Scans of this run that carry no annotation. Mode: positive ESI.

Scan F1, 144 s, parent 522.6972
104.1060	8
124.9978	8
184.0723	100
504.3427	30
506.3615	7
520.6811	8

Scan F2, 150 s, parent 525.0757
104.1081	20
105.1111	4
125.0000	5
184.0738	100
185.0765	22
342.3083	4
501.3771	25
506.3606	6
507.3645	41

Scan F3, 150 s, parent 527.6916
104.1075	5
124.9997	5
184.0733	66
185.0767	22
186.0778	15
342.3096	4
507.3632	21
509.3696	12
524.3704	9
525.3745	100

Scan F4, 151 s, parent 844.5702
341.3053	11
487.2798	100
546.3533	65
844.5735	76

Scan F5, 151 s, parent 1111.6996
487.2795	5
546.3531	100
844.5729	11
1111.7036	19

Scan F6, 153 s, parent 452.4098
89.0606	10
133.0857	21
177.1117	6
239.1493	100
435.3680	37

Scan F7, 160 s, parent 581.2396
195.1231	2
235.1488	1
239.0460	2
263.1253	4
307.1182	2
337.0227	7
391.3408	8
393.0864	4
397.1995	4
408.3637	3
411.1753	3
469.1200	3
525.1808	16
531.2722	31
576.3289	17
579.4102	2
581.2419	100

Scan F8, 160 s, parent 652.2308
337.0220	12
393.0859	7
525.1783	22
531.2739	11
576.3325	8
581.2416	100
635.2858	5

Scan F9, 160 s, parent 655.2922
525.1792	6
526.1826	12
581.2421	16
582.2440	44
637.3047	14
638.3061	100

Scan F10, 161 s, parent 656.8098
337.0222	9
338.0247	4
393.0856	7
394.0887	6
470.1181	4
525.1784	12
526.1823	29
527.1858	8
581.2418	26
582.2441	80
583.2473	35
584.2498	10
637.3038	35
638.3071	40
639.3104	100
640.3132	31
654.3306	5

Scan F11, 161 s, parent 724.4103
88.0771	1
88.1131	22
525.1732	2
526.1761	1
527.1818	2
528.1884	3
581.2409	4
582.2429	3
583.2455	5
584.2493	15
637.3046	5
638.3054	5
639.3108	3
640.3110	26
657.3333	3
659.2855	7
660.2871	6
724.4071	100

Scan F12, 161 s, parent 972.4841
581.2415	16
637.3018	100
638.3097	25
654.3293	36
655.3332	8
972.4799	19

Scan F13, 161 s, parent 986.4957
581.2407	26
637.3032	100
638.3081	20
654.3276	11
682.3611	38
683.3647	7

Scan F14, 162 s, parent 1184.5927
397.1989	4
531.2733	100
548.2983	9
637.3030	13
1184.5962	42

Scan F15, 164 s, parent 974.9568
581.2422	15
637.3054	100
638.3076	25
639.3126	7
654.3309	19
655.3349	6
659.2870	70
660.2917	12
696.3657	28
974.9618	6

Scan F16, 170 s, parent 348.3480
57.0739	4
113.0589	8
226.1896	8
325.2510	7
325.2711	100
331.2459	10
331.2829	14
331.3004	7
348.3480	57

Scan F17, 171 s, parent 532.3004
119.0851	100
120.0884	33
133.0641	19
134.0670	7
135.0791	4
235.1476	5
263.1271	21
264.1335	7
307.1162	8
308.1207	5
397.1971	16
398.2046	12
411.1803	12
412.1802	7
473.2991	6
510.3929	11

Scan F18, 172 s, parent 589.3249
59.0622	37
263.1273	6
397.1983	6
411.1797	4
531.2733	59
576.3320	19
589.3265	100

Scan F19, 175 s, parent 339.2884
98.9764	3
278.9588	22
292.9821	28
339.2872	100

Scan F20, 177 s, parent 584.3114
159.0794	30
175.0154	9
184.0728	8
231.0775	8
253.1215	4
483.1918	15
521.3773	5
539.2544	100
539.3887	78
584.3124	76

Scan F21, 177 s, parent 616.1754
159.0787	6
231.0782	2
483.1873	7
521.3767	2
539.2542	43
539.3892	11
557.1631	15
584.3130	37
616.1761	100

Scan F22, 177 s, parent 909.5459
539.2538	4
553.2546	100
557.1599	8
616.1757	27
909.5438	12

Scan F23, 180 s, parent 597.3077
59.0625	10
219.1737	1
319.2209	1
403.2059	1
455.1356	6
473.1454	1
537.2811	4
555.2935	1
562.4902	1
595.3992	1
597.3065	100

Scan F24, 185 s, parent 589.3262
59.0622	34
119.0847	7
133.0639	5
263.1264	14
307.1185	5
397.2019	10
411.1804	8
531.2716	100
553.2506	6
554.2576	6
569.2280	11
576.3308	35
589.3272	59

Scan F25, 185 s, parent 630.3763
100.1128	7
119.0850	5
263.1252	11
307.1127	5
397.2000	10
411.1789	6
531.2727	94
554.2484	4
576.3279	28
589.3261	100
630.3741	31

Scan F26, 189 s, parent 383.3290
323.2247	4
341.2349	23
359.2453	21
367.2809	100
383.3301	19

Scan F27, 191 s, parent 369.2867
253.2520	17
271.2675	6
327.2886	100
345.2991	41
351.3076	13
362.3245	5
369.2859	53

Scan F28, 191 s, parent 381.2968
253.2507	9
313.3055	6
327.2884	75
345.2991	34
351.3069	13
369.2884	100
381.2960	27

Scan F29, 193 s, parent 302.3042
127.0929	7
219.0747	4
302.3014	100

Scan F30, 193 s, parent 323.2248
56.9657	8
81.0757	13
84.0806	7
149.1116	17
239.1513	5
240.1334	11
285.1948	12
302.3000	55
323.2256	100

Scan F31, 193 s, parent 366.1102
245.1017	6
341.2363	100
341.2590	5
341.7329	7
359.2454	71
360.4039	7

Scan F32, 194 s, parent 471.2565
339.1743	5
341.2361	2
359.2379	9
359.2780	2
367.2810	17
367.2920	5
383.2802	5
389.2522	6
389.2717	2
413.2679	4
449.2763	10
449.2867	19
471.2537	100

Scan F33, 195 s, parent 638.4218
59.0621	13
384.1865	5
557.1620	13
602.3553	100
616.1745	66
616.3443	10
638.4288	28

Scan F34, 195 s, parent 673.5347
329.2410	100
367.2798	18
574.3781	6
602.3560	51
616.1745	30
616.3545	9
631.5341	4
638.4228	26
673.5327	52

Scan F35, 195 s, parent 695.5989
329.2425	59
350.3046	5
351.3066	100
367.2811	9
580.5364	5
602.3524	14
616.1735	10
638.4304	6
673.5306	33
695.5979	27

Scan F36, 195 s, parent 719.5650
329.2412	14
351.3062	100
367.2847	5
580.5378	5
602.3555	9
616.1735	4
673.5259	9
695.3632	5
695.5983	19
719.5594	69

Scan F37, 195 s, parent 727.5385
327.2178	9
341.2346	4
345.2298	8
351.3069	20
359.2457	5
383.2461	6
443.2669	26
607.4961	10
667.5166	100
685.5241	4
695.5989	6
719.5589	58
727.5418	14

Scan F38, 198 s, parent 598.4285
219.1742	100
220.1776	72
581.3773	8

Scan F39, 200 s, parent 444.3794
59.0625	100
59.0856	6
149.0231	37
167.0320	12
250.1727	18
279.1625	10
367.2817	51
391.2813	37
413.2682	81
413.2895	5
436.2880	6
436.3376	38
444.3755	91

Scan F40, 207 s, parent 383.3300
88.1100	2
148.9397	1
163.1489	2
190.9908	1
205.0850	2
250.9753	5
284.2946	25
294.9801	4
313.1563	9
379.2196	2
379.2820	21
379.3207	3
379.3598	4
383.3288	100

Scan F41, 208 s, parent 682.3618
581.2780	10
637.3172	100
654.3338	8
682.3638	55

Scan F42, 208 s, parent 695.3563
59.0626	9
581.2794	4
637.3249	38
682.3633	55
695.3589	100

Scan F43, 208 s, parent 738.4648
695.3627	21
724.4390	100

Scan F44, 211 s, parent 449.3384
59.0618	100
149.0230	67
167.0333	14
191.0712	6
261.1601	5
279.1656	15
391.2834	62
425.3257	24
429.2400	8
436.3416	80
449.3356	38

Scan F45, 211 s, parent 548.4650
119.0852	67
133.0625	12
137.1296	6
149.1317	6
251.2032	24
263.1261	10
279.2324	40
391.2790	12
397.1999	11
411.1799	6
436.3451	9
449.3360	12
478.3872	57
531.2723	100
531.3095	9
531.4394	40
548.4669	44

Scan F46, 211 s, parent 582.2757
223.0544	18
251.2025	10
263.1290	19
279.1143	12
279.2315	44
307.1219	10
397.2018	7
411.1799	7
425.3257	9
449.3381	8
478.3860	25
509.1848	28
509.2149	7
531.2700	86
531.4319	37
548.4619	41
565.2446	100
582.2709	29

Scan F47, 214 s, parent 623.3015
59.0621	9
475.2888	9
492.4558	6
517.1773	4
531.2954	4
559.1746	7
618.1826	58
618.2477	4
618.3756	100
618.4142	12
618.4707	6
623.3011	46

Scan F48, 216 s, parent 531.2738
119.0853	70
133.0645	20
149.0210	15
150.0253	10
151.0290	9
199.1123	3
235.1462	5
243.1017	7
263.1261	3
310.3139	3
393.2931	22
397.2046	14
411.1882	8
531.2745	100

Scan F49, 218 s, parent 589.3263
59.0625	37
332.2905	4
413.2642	56
490.2877	10
490.3380	3
490.3818	22
589.3220	100

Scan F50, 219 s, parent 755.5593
126.0208	10
177.0902	14
337.2510	8
355.2615	9
365.1350	6
462.2634	23
480.2769	92
498.2847	45
702.5117	100
738.5324	23
755.5571	37

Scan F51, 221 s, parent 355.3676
59.0634	8
88.1124	5
149.0598	5
254.1574	8
293.2853	6
295.1769	4
310.2212	6
310.3121	11
313.2051	5
320.1761	4
324.3210	7
332.1624	10
332.2916	100
338.2215	17
338.3413	10
355.3675	52

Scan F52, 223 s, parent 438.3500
149.0220	12
150.0278	11
151.0281	4
239.1470	9
281.1667	6
303.1765	5
355.2512	5
373.2645	8
383.3336	24
393.2894	15
397.2917	12
402.3134	4
415.3068	5
421.3496	8
423.3430	100
438.3458	25

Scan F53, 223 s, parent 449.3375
59.0623	100
423.3392	5
438.3535	11
449.3357	62

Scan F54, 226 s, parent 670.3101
381.2954	18
541.1562	14
597.2169	27
653.2780	100
653.3588	9
670.3051	18

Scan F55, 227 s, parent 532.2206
147.0208	9
147.1151	5
165.0311	12
305.0379	4
361.0917	6
401.1266	6
417.1586	78
435.3600	3
532.2209	100

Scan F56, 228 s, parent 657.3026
279.2319	7
403.3558	2
523.4432	2
531.2779	6
538.4191	15
541.4592	6
559.4705	41
576.3258	4
576.4038	4
576.4529	3
576.4944	19
597.4096	8
597.4345	2
616.1768	8
640.3027	2
640.4070	6
657.3057	100

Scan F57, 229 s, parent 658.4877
133.0636	4
177.0899	38
459.2622	7
559.4714	6
597.4171	3
598.4216	3
616.1796	3
617.1793	4
656.3743	3
658.4886	100

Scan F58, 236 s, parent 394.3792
59.0625	100
149.0229	15
150.0258	21
151.0273	22
152.0293	8
169.0397	6
195.1209	12
336.3263	5
377.3239	10
381.2245	4
381.2984	22
381.3805	36
394.3780	26

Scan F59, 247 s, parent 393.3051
149.0228	100
150.0262	26
151.0271	13
167.0344	7
391.2826	9

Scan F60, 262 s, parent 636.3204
563.2291	4
588.4605	7
589.2809	11
606.4487	54
619.2923	100
636.3176	9

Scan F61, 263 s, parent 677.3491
558.1668	5
589.2884	6
616.1732	8
617.1781	100
619.2902	59
636.3118	4
677.3436	18

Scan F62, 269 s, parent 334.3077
149.0244	26
173.0543	12
177.0536	8
195.0177	53
195.0548	20
219.0571	51
219.0794	13
219.0948	5
221.1385	5
237.0695	7
239.1089	10
279.0924	100
279.1458	8
279.1635	13
334.3115	54

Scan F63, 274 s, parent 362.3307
304.3072	11
322.3191	16
338.3405	9
339.3444	100
362.3297	52

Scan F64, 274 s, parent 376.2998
339.3450	49
362.3308	100
376.2973	39

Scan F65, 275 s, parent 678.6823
303.3043	10
304.3075	12
321.3140	16
322.3186	17
323.3232	6
338.3409	77
339.3454	100
340.3482	46
341.3515	16
676.6794	17
678.6852	43

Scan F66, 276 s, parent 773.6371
338.3397	12
339.3440	29
340.3467	25
341.3485	12
394.2997	11
436.3090	100
454.3191	5
678.6832	30
773.6425	64

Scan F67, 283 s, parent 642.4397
215.1436	5
223.0524	20
241.0640	5
271.2067	11
279.1153	19
335.1783	9
397.0602	11
433.1549	7
453.1238	47
509.1851	88
512.1943	9
513.1955	12
565.2491	19
568.2581	5
569.2579	13
621.3081	48
624.3177	5
625.3222	100

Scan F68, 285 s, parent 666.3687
509.1852	10
565.2469	7
621.3103	100
643.2918	6
666.3677	98

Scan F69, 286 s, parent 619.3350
215.1417	5
223.0518	28
241.0627	4
271.2084	10
279.1144	19
297.1219	5
335.1770	6
397.0604	11
453.1242	23
509.1841	84
565.2469	100

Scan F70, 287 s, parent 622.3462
223.0523	16
224.0556	7
271.2062	7
272.2096	10
279.1156	13
280.1186	10
335.1777	11
336.1816	15
434.1581	5
453.1234	14
454.1270	23
509.1870	36
510.1906	100
565.2491	14
566.2529	78

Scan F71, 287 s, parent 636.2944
223.0514	23
224.0550	10
241.0645	5
271.2050	5
272.2087	7
279.1157	11
280.1187	11
335.1797	4
336.1811	5
397.0597	6
433.1541	8
434.1566	5
453.1224	15
454.1269	25
509.1855	22
510.1884	72
566.2511	22
622.3128	100

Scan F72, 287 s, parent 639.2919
223.0522	6
271.2060	5
272.2095	6
279.1154	7
280.1187	6
335.1781	8
336.1816	10
453.1235	9
454.1267	12
509.1857	22
510.1887	36
565.2480	11
566.2507	44
621.3112	12
622.3118	100
623.3591	6
623.9406	7
624.1359	5

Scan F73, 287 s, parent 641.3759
223.0519	6
224.0551	4
279.1149	4
280.1174	4
453.1221	7
454.1270	11
509.1834	9
510.1889	27
511.1914	8
512.1941	11
566.2512	7
567.2545	4
568.2568	11
622.3123	17
623.3162	5
624.3210	100

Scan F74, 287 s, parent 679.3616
59.0627	12
455.1308	2
456.1321	2
510.1868	3
511.1915	6
512.1940	12
567.2543	3
568.2540	6
621.3123	2
623.3197	2
624.3193	40
641.3460	4
679.3644	100

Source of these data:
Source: Mus musculus
Time: 10 months
Treatment: maternal control diet plus BPA
Material: plasma
Study: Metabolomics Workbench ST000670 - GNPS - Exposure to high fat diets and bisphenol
